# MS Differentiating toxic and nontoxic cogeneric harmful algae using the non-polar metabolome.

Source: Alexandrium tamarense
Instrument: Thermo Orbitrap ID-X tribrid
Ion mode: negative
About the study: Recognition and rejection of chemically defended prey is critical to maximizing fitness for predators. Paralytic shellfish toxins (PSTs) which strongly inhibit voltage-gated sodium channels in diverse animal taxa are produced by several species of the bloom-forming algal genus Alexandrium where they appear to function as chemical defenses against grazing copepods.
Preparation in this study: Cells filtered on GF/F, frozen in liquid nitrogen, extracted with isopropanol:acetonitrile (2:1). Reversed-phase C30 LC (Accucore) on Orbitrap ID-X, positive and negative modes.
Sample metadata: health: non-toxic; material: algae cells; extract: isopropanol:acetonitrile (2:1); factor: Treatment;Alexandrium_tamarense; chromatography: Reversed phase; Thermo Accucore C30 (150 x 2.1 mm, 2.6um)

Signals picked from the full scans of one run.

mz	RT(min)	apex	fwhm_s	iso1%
735.488	1.92	7.9e4	4	-
397.238	1.92	7.8e4	4	-
353.004	1.92	7.7e4	47	-
1665.958	1.92	7.1e4	25	-
961.392	1.93	3.5e5	3	85
737.172	1.93	3.4e5	6	44
264.161	1.93	2.7e5	9	-
367.231	1.93	2.2e5	3	-
783.162	1.93	2.0e5	4	63
1293.371	1.93	2.0e5	5	114
353.215	1.93	1.6e5	5	-
861.410	1.93	1.6e5	10	-
173.435	1.93	1.4e5	12	-
717.396	1.93	1.1e5	4	-
659.155	1.93	1.1e5	6	-
439.286	1.93	1.1e5	7	-
969.433	1.93	8.2e4	3	72
344.231	1.93	8.1e4	8	-
1097.719	1.93	7.9e4	4	-
861.465	1.94	2.6e5	14	-
851.447	1.94	2.3e5	5	40
897.372	1.94	2.0e5	3	79
1247.365	1.94	1.8e5	5	115
499.295	1.94	1.4e5	5	-
383.223	1.94	1.3e5	6	-
359.145	1.94	1.3e5	6	-
1049.534	1.94	1.1e5	14	-
463.286	1.94	1.1e5	3	-
681.419	1.94	1.0e5	3	-
492.355	1.94	7.6e4	4	-
321.210	1.94	7.6e4	4	-
483.274	1.94	7.4e4	5	-
536.345	1.95	3.7e5	4	-
739.394	1.95	2.9e5	6	50
969.556	1.95	2.9e5	3	59
819.421	1.95	2.3e5	8	43
271.192	1.95	1.2e5	4	-
425.270	1.95	1.0e5	4	-
373.111	1.95	8.9e4	2	-
271.228	1.95	8.1e4	11	-
343.227	1.96	3.3e5	6	-
1299.541	1.96	3.0e5	3	104
273.187	1.96	2.8e5	4	-
399.218	1.96	2.2e5	7	37
425.327	1.97	1.4e5	8	-
443.349	1.97	1.4e5	4	-
299.259	1.97	1.1e5	6	-
505.354	1.97	7.5e4	7	-
828.567	1.98	3.3e5	4	42
475.347	1.98	2.4e5	3	21
457.296	1.98	1.1e5	7	-
795.417	1.98	8.1e4	3	-
588.375	1.99	3.3e5	5	37
888.969	1.99	9.9e4	3	-
699.381	2.00	2.5e5	5	35
1091.720	2.00	1.3e5	5	-
648.344	2.00	1.0e5	5	-
544.290	2.00	8.1e4	3	-
382.235	2.01	4.0e5	3	-
1310.803	2.01	8.5e4	4	66
457.260	2.01	7.9e4	5	-
451.002	2.01	7.4e4	34	-
524.337	2.02	4.1e5	4	29
1513.100	2.02	2.5e5	3	83
429.286	2.02	2.0e5	6	32
1654.089	2.02	1.8e5	4	121
870.598	2.02	1.2e5	3	-
476.302	2.02	1.2e5	3	-
990.532	2.02	1.0e5	4	-
1480.902	2.02	8.6e4	3	-
397.332	2.02	1.8e5	5	41
1550.896	2.02	1.7e5	2	71
1305.710	2.02	1.6e5	4	99
771.396	2.02	1.4e5	6	45
1551.396	2.02	1.3e5	4	-
1235.718	2.02	1.0e5	4	100
756.454	2.02	7.9e4	6	-
1092.723	2.02	7.2e4	4	-
618.385	2.03	3.7e5	7	35
629.348	2.03	3.4e5	6	31
991.034	2.03	2.6e5	2	-
991.536	2.03	1.5e5	2	-
395.244	2.03	1.2e5	3	-
864.486	2.03	1.2e5	7	-
1795.076	2.03	9.7e4	3	152
1103.544	2.03	8.8e4	10	-
571.252	2.03	8.7e4	5	-
417.211	2.03	8.0e4	10	-
951.496	2.03	8.0e4	4	-
717.422	2.03	7.2e4	3	-
333.220	2.04	2.4e5	4	-
646.417	2.04	2.2e5	5	-
692.459	2.04	1.8e5	3	49
705.242	2.04	1.5e5	4	-
580.339	2.04	1.3e5	4	-
883.452	2.04	1.3e5	4	57
413.270	2.04	1.1e5	7	-
785.410	2.04	9.3e4	4	-
769.441	2.04	9.2e4	8	-
700.427	2.04	8.7e4	4	-
879.431	2.04	8.7e4	16	-
213.015	2.04	7.6e4	6	-
689.246	2.05	1.9e5	4	62
887.481	2.05	1.4e5	10	-
1004.544	2.05	9.2e4	11	79
335.217	2.05	7.6e4	4	-
386.197	2.06	1.7e5	4	-
743.341	2.06	1.2e5	6	49
391.001	2.06	1.1e5	12	-
383.328	2.07	3.5e5	4	26
734.185	2.07	2.8e5	4	36
863.483	2.07	2.7e5	6	-
493.070	2.07	7.9e4	4	-
773.412	2.08	2.4e5	4	38
625.344	2.08	9.7e4	6	-
877.499	2.08	9.2e4	6	-
963.496	2.08	9.1e4	4	-
515.339	2.08	8.6e4	3	-
339.290	2.08	8.2e4	4	-
897.489	2.08	8.1e4	4	-
756.490	2.09	1.8e5	4	59
911.504	2.09	1.4e5	4	51
1083.490	2.09	1.4e5	3	86
455.014	2.09	1.1e5	33	-
939.475	2.09	8.8e4	8	68
723.396	2.09	8.6e4	4	-
981.577	2.09	8.2e4	4	-
889.496	2.09	8.2e4	11	-
419.295	2.09	7.7e4	4	-
692.344	2.09	7.6e4	4	-
701.459	2.09	7.2e4	4	-
665.325	2.10	2.4e5	4	34
538.316	2.10	2.4e5	5	-
939.383	2.10	2.2e5	3	58
670.417	2.10	2.0e5	4	-
951.567	2.10	1.5e5	3	48
707.161	2.10	1.4e5	3	39
809.437	2.10	1.3e5	4	-
1113.465	2.10	1.2e5	3	-
842.441	2.10	1.1e5	7	-
807.457	2.10	1.1e5	4	-
611.320	2.10	1.0e5	4	-
351.008	2.10	9.1e4	14	-
562.359	2.10	8.7e4	6	-
415.270	2.10	8.7e4	5	-
315.007	2.10	7.5e4	9	-
401.254	2.10	7.4e4	4	-
156.981	2.10	7.2e4	12	-
373.161	2.10	7.1e4	5	-
790.511	2.11	4.2e5	4	45
557.336	2.11	4.1e5	3	30
489.278	2.11	3.4e5	4	34
375.236	2.11	2.8e5	4	-
1279.355	2.11	1.7e5	3	110
401.235	2.11	1.6e5	4	30
381.247	2.11	1.5e5	4	-
610.473	2.11	1.5e5	3	-
458.162	2.11	1.3e5	3	-
1263.775	2.11	9.3e4	3	69
702.195	2.11	9.2e4	3	-
948.533	2.11	8.6e4	13	-
1043.499	2.11	8.4e4	8	69
893.457	2.11	7.0e4	4	-
601.362	2.12	2.8e5	4	31
1269.530	2.12	2.8e5	6	109
987.515	2.12	1.8e5	3	46
645.389	2.12	1.7e5	3	-
746.359	2.12	1.1e5	6	88
405.017	2.12	9.9e4	16	-
421.239	2.12	9.8e4	3	-
410.236	2.12	9.4e4	3	-
589.323	2.12	8.6e4	6	-
257.213	2.12	8.4e4	11	-
713.331	2.12	8.1e4	3	-
383.014	2.12	8.0e4	15	-
888.484	2.12	7.7e4	17	-
850.488	2.12	7.4e4	6	-
880.543	2.12	7.3e4	12	-
159.975	2.13	2.6e5	6	-
455.317	2.13	2.6e5	4	38
437.247	2.13	1.9e5	3	-
355.191	2.13	1.2e5	4	-
411.348	2.13	1.1e5	4	-
787.427	2.13	9.4e4	5	-
433.012	2.13	9.4e4	7	-
739.394	2.13	9.1e4	3	-
549.018	2.13	8.5e4	7	-
483.009	2.13	7.7e4	52	-
696.432	2.13	7.2e4	4	-
489.261	2.14	3.2e5	4	42
719.140	2.14	2.5e5	3	39
841.438	2.14	1.6e5	7	-
772.500	2.14	1.4e5	4	39
740.434	2.14	1.4e5	7	-
871.565	2.14	1.3e5	3	-
719.257	2.14	1.2e5	4	-
941.491	2.14	1.2e5	6	51
583.038	2.14	8.3e4	33	-
429.286	2.14	2.4e5	5	29
423.291	2.14	2.4e5	8	41
